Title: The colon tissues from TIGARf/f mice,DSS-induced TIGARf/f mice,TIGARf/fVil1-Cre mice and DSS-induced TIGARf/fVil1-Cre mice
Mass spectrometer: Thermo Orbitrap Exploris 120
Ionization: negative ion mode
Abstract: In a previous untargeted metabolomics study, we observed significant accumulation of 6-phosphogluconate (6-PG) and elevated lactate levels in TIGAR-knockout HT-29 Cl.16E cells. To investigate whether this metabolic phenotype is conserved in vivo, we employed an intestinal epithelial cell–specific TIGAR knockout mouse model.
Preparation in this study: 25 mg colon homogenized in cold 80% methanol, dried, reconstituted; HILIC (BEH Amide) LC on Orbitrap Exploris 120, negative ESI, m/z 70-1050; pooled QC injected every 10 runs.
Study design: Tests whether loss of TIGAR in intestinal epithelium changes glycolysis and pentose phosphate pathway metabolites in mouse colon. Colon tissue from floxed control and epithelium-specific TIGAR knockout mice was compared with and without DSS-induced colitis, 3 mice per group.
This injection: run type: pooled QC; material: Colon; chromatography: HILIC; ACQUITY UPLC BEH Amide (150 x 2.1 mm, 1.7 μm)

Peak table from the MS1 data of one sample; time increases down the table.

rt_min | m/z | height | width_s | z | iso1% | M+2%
9.83 | 75.0088 | 7.2e4 | 2 | - | - | -
9.83 | 72.9931 | 4.0e4 | 6 | - | - | -
9.84 | 89.0244 | 2.8e5 | 1 | - | - | -
9.84 | 76.9700 | 4.7e4 | 4 | - | - | -
9.84 | 118.9930 | 3.6e4 | 2 | - | - | -
9.84 | 116.9286 | 2.6e5 | 1 | - | - | -
9.85 | 115.0037 | 7.0e4 | 11 | - | - | -
9.85 | 75.0088 | 6.5e4 | 1 | - | - | -
9.86 | 73.0295 | 1.3e5 | 2 | - | - | -
9.86 | 78.9590 | 2.9e5 | 6 | - | - | -
9.86 | 116.9286 | 2.6e5 | 1 | - | - | -
9.86 | 101.0244 | 1.4e5 | 1 | - | - | -
9.86 | 112.0517 | 9.2e4 | 2 | - | - | -
9.86 | 109.0156 | 4.8e4 | 2 | - | - | -
9.87 | 146.9584 | 3.3e4 | 9 | - | - | -
9.88 | 116.9286 | 2.6e5 | 2 | - | - | -
9.88 | 94.9806 | 2.0e5 | 4 | - | - | -
9.88 | 133.0143 | 1.1e5 | 4 | - | - | -
9.89 | 89.0244 | 2.9e5 | 2 | - | - | -
9.89 | 101.0244 | 1.4e5 | 2 | - | - | -
9.89 | 135.0424 | 1.2e5 | 8 | - | - | -
9.89 | 71.0139 | 4.7e4 | 5 | - | - | -
9.90 | 76.9700 | 4.5e4 | 2 | - | - | -
9.90 | 118.9926 | 4.3e4 | 10 | 1 | 3 | -
9.91 | 135.0430 | 1.2e5 | 2 | - | - | -
9.92 | 96.0203 | 1.6e5 | 3 | - | - | -
9.92 | 109.0156 | 6.3e4 | 13 | - | - | -
9.92 | 92.0254 | 6.2e4 | 10 | - | - | -
9.93 | 101.0244 | 1.4e5 | 1 | - | - | -
9.93 | 80.0016 | 8.2e4 | 2 | - | - | -
9.93 | 93.0094 | 4.2e4 | 4 | - | - | -
9.93 | 119.9470 | 4.1e4 | 10 | - | - | -
9.94 | 78.9590 | 2.9e5 | 2 | - | - | -
9.94 | 89.0244 | 2.8e5 | 2 | - | - | -
9.94 | 71.0140 | 4.5e4 | 2 | - | - | -
9.94 | 133.0143 | 1.0e5 | 2 | - | - | -
9.95 | 112.0517 | 9.2e4 | 3 | - | - | -
9.95 | 76.9700 | 4.5e4 | 2 | - | - | -
9.95 | 116.9286 | 2.6e5 | 4 | - | - | -
9.95 | 98.0248 | 5.6e4 | 15 | - | - | -
9.95 | 93.0094 | 4.1e4 | 1 | - | - | -
9.96 | 80.0016 | 4.4e4 | 2 | - | - | -
9.96 | 78.9590 | 2.8e5 | 1 | - | - | -
9.96 | 155.0017 | 7.2e4 | 5 | - | - | -
9.96 | 75.0088 | 7.1e4 | 2 | - | - | -
9.97 | 94.9806 | 2.1e5 | 4 | - | - | -
9.97 | 78.9591 | 2.8e5 | 1 | - | - | -
9.97 | 73.0295 | 1.4e5 | 3 | - | - | -
9.97 | 76.9700 | 4.8e4 | 7 | - | - | -
9.98 | 101.0608 | 7.1e4 | 4 | - | - | -
9.98 | 75.0088 | 7.0e4 | 5 | - | - | -
9.98 | 111.0200 | 6.2e4 | 15 | - | - | -
9.98 | 118.0159 | 5.0e4 | 2 | - | - | -
9.98 | 94.9806 | 1.9e5 | 3 | - | - | -
9.98 | 133.0143 | 1.0e5 | 3 | - | - | -
9.99 | 135.0425 | 1.2e5 | 5 | - | - | -
9.99 | 80.0016 | 7.8e4 | 3 | - | - | -
10.02 | 73.0295 | 1.3e5 | 2 | - | - | -
10.02 | 148.9702 | 5.4e4 | 9 | - | - | -
10.02 | 112.9225 | 5.2e4 | 2 | - | - | -
10.03 | 78.9590 | 2.8e5 | 1 | - | - | -
10.03 | 101.0244 | 1.4e5 | 4 | - | - | -
10.03 | 116.9286 | 2.6e5 | 8 | - | - | -
10.03 | 115.0037 | 6.3e4 | 2 | - | - | -
10.03 | 71.0139 | 4.7e4 | 2 | - | - | -
10.04 | 112.0517 | 9.0e4 | 5 | - | - | -
10.04 | 98.0248 | 5.5e4 | 4 | - | - | -
10.04 | 118.9927 | 4.1e4 | 1 | - | - | -
10.04 | 146.9586 | 3.5e4 | 11 | - | - | -
10.05 | 93.0094 | 4.9e4 | 4 | - | - | -
10.06 | 101.0608 | 7.4e4 | 5 | - | - | -
10.06 | 94.9806 | 2.0e5 | 6 | - | - | -
10.06 | 76.9700 | 4.7e4 | 2 | - | - | -
10.07 | 73.0295 | 1.3e5 | 4 | - | - | -
10.07 | 78.9591 | 2.9e5 | 3 | - | - | -
10.07 | 101.0244 | 1.4e5 | 3 | - | - | -
10.07 | 133.0143 | 1.0e5 | 6 | - | - | -
10.08 | 95.0251 | 3.7e4 | 5 | - | - | -
10.08 | 117.9287 | 3.2e4 | 6 | - | - | -
10.09 | 80.0016 | 8.1e4 | 5 | - | - | -
10.10 | 112.0153 | 7.2e4 | 3 | - | - | -
10.10 | 118.0160 | 5.5e4 | 4 | - | - | -
10.11 | 76.9700 | 4.7e4 | 4 | - | - | -
10.11 | 108.0316 | 3.4e4 | 15 | 1 | 4 | -
10.11 | 89.0244 | 2.9e5 | 3 | - | - | -
10.11 | 75.0088 | 7.3e4 | 5 | - | - | -
10.11 | 115.0037 | 6.2e4 | 4 | - | - | -
10.12 | 155.0017 | 7.7e4 | 14 | - | - | -
10.12 | 112.9225 | 5.1e4 | 6 | - | - | -
10.13 | 101.0244 | 1.4e5 | 3 | - | - | -
10.13 | 95.0251 | 3.4e4 | 4 | - | - | -
10.13 | 73.0295 | 1.4e5 | 3 | - | - | -
10.13 | 112.0517 | 8.5e4 | 3 | - | - | -
10.13 | 119.9470 | 3.9e4 | 49 | - | - | -
10.14 | 116.9286 | 2.6e5 | 3 | - | - | -
10.14 | 134.8947 | 1.6e5 | 8 | - | - | -
10.14 | 133.0143 | 9.4e4 | 2 | - | - | -
10.14 | 111.0200 | 6.1e4 | 3 | - | - | -
10.14 | 71.0140 | 4.2e4 | 1 | - | - | -
10.15 | 76.9700 | 4.7e4 | 2 | - | - | -
10.15 | 115.0401 | 3.3e4 | 5 | - | - | -
10.15 | 146.9597 | 3.8e4 | 4 | - | - | -
10.16 | 94.9806 | 2.0e5 | 3 | - | - | -
10.16 | 101.0244 | 1.4e5 | 3 | - | - | -
10.16 | 148.9702 | 5.4e4 | 12 | - | - | -
10.16 | 127.0013 | 3.3e4 | 16 | - | - | -
10.16 | 112.0517 | 8.4e4 | 6 | - | - | -
10.16 | 111.0200 | 5.6e4 | 1 | - | - | -
10.16 | 118.9926 | 4.4e4 | 6 | - | - | -
10.17 | 78.9591 | 2.8e5 | 2 | - | - | -
10.17 | 89.0244 | 2.8e5 | 3 | - | - | -
10.17 | 101.0608 | 7.5e4 | 8 | - | - | -
10.17 | 80.0016 | 7.4e4 | 2 | - | - | -
10.17 | 112.9225 | 4.9e4 | 5 | - | - | -
10.17 | 117.9287 | 3.2e4 | 3 | - | - | -
10.18 | 135.0425 | 1.2e5 | 10 | - | - | -
10.19 | 96.0203 | 1.6e5 | 29 | - | - | -
10.19 | 109.0156 | 6.3e4 | 28 | - | - | -
10.19 | 111.0200 | 6.1e4 | 3 | - | - | -
10.19 | 118.0160 | 5.4e4 | 5 | - | - | -
10.20 | 78.9591 | 2.7e5 | 2 | - | - | -
10.20 | 80.0016 | 8.3e4 | 11 | - | - | -
10.20 | 112.0153 | 7.6e4 | 6 | - | - | -
10.20 | 126.0309 | 3.9e4 | 18 | - | - | -
10.20 | 95.0251 | 3.4e4 | 2 | - | - | -
10.21 | 88.9882 | 7.0e4 | 2 | - | - | -
10.21 | 73.0295 | 1.3e5 | 2 | - | - | -
10.22 | 116.9286 | 2.6e5 | 7 | - | - | -
10.22 | 133.0143 | 9.6e4 | 5 | - | - | -
10.22 | 115.0037 | 5.6e4 | 4 | - | - | -
10.22 | 112.0156 | 5.5e4 | 1 | - | - | -
10.22 | 112.9225 | 5.0e4 | 74 | - | - | -
10.23 | 89.0244 | 2.8e5 | 4 | - | - | -
10.23 | 78.9590 | 2.8e5 | 1 | - | - | -
10.24 | 133.0143 | 9.0e4 | 2 | - | - | -
10.26 | 101.0244 | 1.4e5 | 4 | - | - | -
10.26 | 155.0017 | 7.6e4 | 3 | - | - | -
10.26 | 134.8947 | 1.6e5 | 7 | - | - | -
10.26 | 148.9702 | 5.5e4 | 11 | - | - | -
10.26 | 72.9931 | 3.7e4 | 3 | - | - | -
10.27 | 112.0517 | 8.3e4 | 4 | - | - | -
10.27 | 146.9591 | 3.5e4 | 7 | - | - | -
10.28 | 101.0244 | 1.3e5 | 3 | - | - | -
10.28 | 155.0017 | 7.3e4 | 3 | - | - | -
10.28 | 92.0254 | 6.0e4 | 3 | - | - | -
10.28 | 115.0037 | 5.5e4 | 3 | - | - | -
10.28 | 95.0251 | 3.6e4 | 6 | - | - | -
10.28 | 78.9591 | 2.8e5 | 5 | - | - | -
10.28 | 112.0153 | 7.4e4 | 8 | - | - | -
10.28 | 136.0265 | 6.0e4 | 58 | 1 | 3 | -
10.28 | 118.0160 | 5.1e4 | 5 | - | - | -
10.28 | 112.9993 | 4.2e4 | 50 | - | - | -
10.28 | 108.0316 | 3.5e4 | 19 | - | - | -
10.30 | 135.0425 | 1.2e5 | 4 | - | - | -
10.30 | 89.0244 | 2.7e5 | 3 | - | - | -
10.31 | 101.0608 | 7.3e4 | 2 | - | - | -
10.32 | 78.9591 | 2.7e5 | 1 | - | - | -
10.32 | 111.0200 | 5.8e4 | 7 | - | - | -
10.32 | 95.0251 | 3.5e4 | 4 | - | - | -
10.32 | 93.0094 | 3.2e4 | 1 | - | - | -
10.33 | 101.0244 | 1.3e5 | 3 | - | - | -
10.33 | 75.0088 | 7.0e4 | 4 | - | - | -
10.33 | 94.9806 | 2.1e5 | 11 | - | - | -
10.33 | 133.0143 | 8.9e4 | 1 | - | - | -
10.34 | 88.9880 | 7.1e4 | 8 | - | - | -
10.34 | 89.0244 | 2.8e5 | 3 | - | - | -
10.34 | 73.0295 | 1.4e5 | 6 | - | - | -
10.34 | 126.0309 | 3.8e4 | 5 | - | - | -
10.35 | 134.8947 | 1.6e5 | 3 | - | - | -
10.35 | 155.0017 | 7.8e4 | 7 | - | - | -
10.35 | 116.9286 | 2.6e5 | 3 | - | - | -
10.36 | 78.9590 | 2.7e5 | 3 | - | - | -
10.37 | 92.0254 | 5.7e4 | 6 | - | - | -
10.37 | 115.0037 | 5.1e4 | 4 | - | - | -
10.38 | 101.0608 | 7.5e4 | 3 | - | - | -
10.38 | 112.0154 | 7.1e4 | 3 | - | - | -
10.38 | 118.0160 | 5.4e4 | 7 | - | - | -
10.39 | 134.8947 | 1.6e5 | 10 | - | - | -
10.39 | 80.0016 | 7.9e4 | 1 | - | - | -
10.39 | 99.0064 | 7.0e4 | 4 | - | - | -
10.39 | 143.1078 | 6.3e4 | 44 | - | - | -
10.39 | 112.9993 | 4.4e4 | 12 | - | - | -
10.39 | 95.0251 | 3.5e4 | 3 | - | - | -
10.40 | 78.9590 | 2.7e5 | 2 | - | - | -
10.40 | 112.0153 | 7.1e4 | 4 | - | - | -
10.40 | 117.9287 | 3.2e4 | 10 | - | - | -
10.40 | 133.0143 | 9.1e4 | 5 | - | - | -
10.41 | 116.9286 | 2.6e5 | 5 | - | - | -
10.42 | 93.0094 | 3.4e4 | 2 | - | - | -
10.42 | 101.0244 | 1.3e5 | 4 | - | - | -
10.43 | 98.0248 | 5.5e4 | 21 | - | - | -
10.43 | 148.9702 | 5.1e4 | 2 | - | - | -
10.43 | 115.0037 | 5.1e4 | 5 | - | - | -
10.43 | 73.0295 | 1.4e5 | 4 | - | - | -
10.43 | 92.0254 | 5.5e4 | 3 | - | - | -
10.43 | 126.0309 | 3.7e4 | 2 | - | - | -
10.43 | 146.9594 | 3.5e4 | 13 | - | - | -
10.44 | 78.9591 | 2.7e5 | 3 | - | - | -
10.44 | 94.9806 | 2.1e5 | 5 | - | - | -
10.44 | 115.0401 | 3.3e4 | 4 | - | - | -
